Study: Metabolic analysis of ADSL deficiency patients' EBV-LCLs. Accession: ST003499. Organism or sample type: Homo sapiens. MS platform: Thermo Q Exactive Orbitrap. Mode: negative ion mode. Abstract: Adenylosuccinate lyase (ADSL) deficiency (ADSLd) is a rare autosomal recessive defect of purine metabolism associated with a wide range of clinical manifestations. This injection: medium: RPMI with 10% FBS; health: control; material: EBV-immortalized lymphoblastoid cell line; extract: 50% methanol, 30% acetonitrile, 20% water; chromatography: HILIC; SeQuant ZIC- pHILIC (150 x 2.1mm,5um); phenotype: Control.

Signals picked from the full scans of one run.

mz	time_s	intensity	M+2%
393.229	89	1.4e5	-
117.035	89	1.3e5	-
339.182	89	1.3e5	-
429.080	89	9.3e4	-
209.118	89	9.3e4	-
568.363	89	7.0e4	-
582.342	91	3.6e5	-
452.279	91	1.3e5	-
343.213	91	1.1e5	-
329.161	91	9.0e4	-
355.177	91	7.7e4	-
295.155	91	6.5e4	-
242.176	92	7.5e5	-
556.326	92	5.9e5	-
307.112	92	5.8e5	-
436.284	92	3.5e5	-
221.118	92	3.3e5	-
448.307	92	2.4e5	-
185.118	92	2.0e5	-
153.092	92	1.3e5	-
167.038	92	1.3e5	-
166.040	92	1.1e5	-
237.114	92	8.8e4	-
253.108	92	8.4e4	-
139.076	92	7.7e4	-
494.326	92	7.6e4	-
197.118	92	6.9e4	-
305.176	93	9.6e4	-
317.161	93	9.4e4	-
540.332	93	8.6e4	-
381.204	94	1.5e5	-
151.076	94	9.3e4	-
554.310	94	6.1e4	-
187.007	96	2.3e5	-
341.281	96	2.1e5	-
159.103	96	6.7e4	-
219.209	96	6.7e4	-
241.108	97	2.3e5	-
315.182	97	2.0e5	-
183.103	97	1.5e5	-
